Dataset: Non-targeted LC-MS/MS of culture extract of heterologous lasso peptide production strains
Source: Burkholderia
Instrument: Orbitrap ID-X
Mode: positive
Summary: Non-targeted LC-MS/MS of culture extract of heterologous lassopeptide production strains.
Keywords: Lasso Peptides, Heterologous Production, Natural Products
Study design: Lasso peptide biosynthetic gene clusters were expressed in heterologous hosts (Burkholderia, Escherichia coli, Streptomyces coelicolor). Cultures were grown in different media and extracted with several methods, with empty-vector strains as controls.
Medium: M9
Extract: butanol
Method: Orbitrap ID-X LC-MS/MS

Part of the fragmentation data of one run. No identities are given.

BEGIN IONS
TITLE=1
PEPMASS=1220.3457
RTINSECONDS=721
355.0692 100
359.0277 55
285.0098 44
299.0619 43
429.0883 31
371.1010 22
281.0514 22
341.0177 21
149.0448 19
268.9786 15
225.0430 14
223.0637 10
221.0844 8
445.1194 8
239.0950 6
415.0363 6
167.0554 6
344.9758 6
324.9868 5
227.0222 4
503.1057 4
373.0806 4
END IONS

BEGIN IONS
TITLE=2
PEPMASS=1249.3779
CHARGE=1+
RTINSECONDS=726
587.5516 100
355.0714 12
588.5536 11
299.0619 7
429.0956 7
720.2266 7
609.5055 6
938.2737 6
798.9639 6
263.2159 6
285.0105 5
240.8870 5
149.1846 4
115.9081 4
END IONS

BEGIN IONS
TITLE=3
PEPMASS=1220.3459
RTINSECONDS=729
355.0693 100
359.0280 55
285.0099 42
299.0619 42
429.0884 34
371.1010 23
281.0514 19
341.0177 19
149.0448 15
268.9785 14
225.0430 12
445.1195 8
223.0636 8
221.0844 7
415.0368 6
239.0950 6
167.0554 6
344.9759 5
324.9867 5
283.0309 4
373.0806 4
227.0222 4
END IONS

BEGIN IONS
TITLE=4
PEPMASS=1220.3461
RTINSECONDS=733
355.0701 100
359.0287 54
285.0103 45
299.0624 42
429.0896 33
371.1018 24
281.0520 20
341.0185 20
149.0450 17
268.9790 14
225.0433 12
223.0641 8
445.1205 8
221.0847 8
415.0380 7
239.0954 6
167.0556 6
344.9768 6
324.9872 5
227.0225 4
373.0813 4
503.1077 4
END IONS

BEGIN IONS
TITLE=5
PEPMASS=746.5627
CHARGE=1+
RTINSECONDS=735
89.0609 100
133.0880 62
547.3431 21
177.1152 13
87.0453 13
197.0842 5
221.1424 4
131.0723 3
175.0995 2
198.0876 2
283.1812 2
503.3162 2
459.2895 2
95.0869 2
309.1971 2
117.0927 2
605.5518 2
109.1028 2
265.1696 1
415.2620 1
327.2067 1
353.2226 1
END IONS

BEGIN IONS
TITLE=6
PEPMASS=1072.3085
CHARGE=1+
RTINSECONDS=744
355.0710 100
359.0298 68
285.0106 62
299.0632 46
356.0722 42
357.0692 41
429.0906 32
371.1012 26
361.0274 20
300.0640 19
281.0525 19
360.0308 17
341.0200 17
268.9795 17
431.0881 17
286.0115 17
301.0608 15
149.0451 15
225.0434 13
373.0974 12
287.0078 12
223.0641 10
END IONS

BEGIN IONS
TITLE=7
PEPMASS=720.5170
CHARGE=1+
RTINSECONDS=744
563.5154 100
95.0869 15
89.0612 15
579.5402 7
83.0867 7
109.1029 7
133.0880 6
135.1183 5
97.1023 4
197.0245 4
117.0924 4
251.2423 3
87.0450 3
233.2312 3
121.1031 3
134.0912 3
522.1555 3
265.1898 2
328.2124 2
123.1186 2
END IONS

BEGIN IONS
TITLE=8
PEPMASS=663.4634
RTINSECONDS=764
663.4648 100
495.2666 46
551.3289 22
439.2044 22
607.3916 11
383.1422 10
327.0789 3
89.0598 2
133.0860 1
117.0911 1
134.0895 1
173.1543 1
466.5408 1
87.0436 1
84.9005 1
127.8281 1
128.0836 1
END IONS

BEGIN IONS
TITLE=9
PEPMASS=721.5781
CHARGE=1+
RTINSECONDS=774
397.2830 100
721.5856 40
564.5184 10
347.2992 5
397.2195 4
397.1936 3
95.0865 2
563.5099 1
END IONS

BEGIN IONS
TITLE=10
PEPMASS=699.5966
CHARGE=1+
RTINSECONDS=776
105.0027 100
429.3155 15
104.9939 15
97.1033 11
85.1030 9
83.0873 7
111.1193 6
89.0074 5
357.2915 4
123.0135 2
125.1344 2
375.3011 2
81.0713 2
97.0957 2
89.0612 1
85.0965 1
162.9796 1
95.0868 1
177.0243 1
115.0233 1
107.0178 1
99.1188 1
END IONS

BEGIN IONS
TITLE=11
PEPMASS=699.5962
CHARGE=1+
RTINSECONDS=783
105.0027 100
104.9939 15
429.3152 13
85.1030 10
97.1032 9
83.0872 7
111.1192 5
89.0074 5
357.2913 3
375.3026 2
123.0138 2
85.0964 2
97.0953 1
177.0261 1
162.9808 1
125.1352 1
537.5016 1
107.0183 1
99.1187 1
86.9914 1
END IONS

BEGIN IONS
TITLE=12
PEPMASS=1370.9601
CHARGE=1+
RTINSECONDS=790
495.2655 100
663.4525 91
664.4560 84
551.3278 71
607.3906 65
496.2686 54
608.3939 49
552.3315 47
439.2034 28
709.5134 16
708.5101 13
440.2074 13
383.1407 8
327.0773 4
384.1445 2
496.1856 2
328.0803 1
355.0683 1
496.3540 1
552.2355 1
552.4339 1
END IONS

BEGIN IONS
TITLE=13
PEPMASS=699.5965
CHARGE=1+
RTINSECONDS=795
105.0021 100
429.3127 14
97.1027 10
85.1024 10
83.0867 7
89.0068 5
111.1186 5
699.6014 4
357.2888 4
375.3011 1
125.1347 1
81.0710 1
123.0128 1
107.0180 1
END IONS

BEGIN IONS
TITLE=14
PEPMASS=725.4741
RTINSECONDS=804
162.9804 100
563.5188 77
585.5014 37
95.0876 14
117.0937 12
173.1580 11
89.0615 8
133.0880 6
109.1029 6
83.0868 5
233.1794 5
121.1026 5
115.1134 5
97.1028 4
563.4120 4
149.1359 4
87.0452 4
135.1187 4
538.5043 4
175.1359 3
115.0772 3
619.2281 3
END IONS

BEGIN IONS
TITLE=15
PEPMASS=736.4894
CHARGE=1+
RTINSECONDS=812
415.2311 100
427.2314 27
563.5151 15
564.5190 13
176.9956 6
415.1631 5
95.0868 3
415.1339 3
89.0611 2
167.9827 2
83.0866 2
480.2551 2
109.1030 1
97.1025 1
END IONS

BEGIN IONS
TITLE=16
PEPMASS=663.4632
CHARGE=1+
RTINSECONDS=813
663.4648 100
495.2658 63
439.2039 31
551.3286 28
607.3915 17
383.1410 14
327.0783 3
89.0593 2
117.0907 1
551.1824 1
253.0681 1
210.2251 1
END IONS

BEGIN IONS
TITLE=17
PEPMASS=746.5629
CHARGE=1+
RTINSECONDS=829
89.0609 100
133.0880 64
547.3432 23
177.1152 13
87.0453 12
605.5534 6
221.1424 4
131.0724 4
175.0995 3
309.1972 2
503.3158 2
283.1806 2
265.1699 2
459.2895 2
117.0928 2
327.2077 1
371.2351 1
353.2233 1
95.0868 1
415.2632 1
END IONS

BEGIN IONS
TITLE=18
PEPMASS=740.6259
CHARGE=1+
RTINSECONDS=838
89.0609 100
133.0880 73
239.1534 24
87.0453 18
95.0869 17
151.1506 15
611.4849 12
221.1426 12
101.0612 11
351.2803 11
177.1154 11
499.3564 9
425.3206 9
164.0112 8
117.0927 8
245.2160 7
131.0724 7
149.0833 7
109.1029 7
313.1921 7
723.6133 7
195.1261 6
END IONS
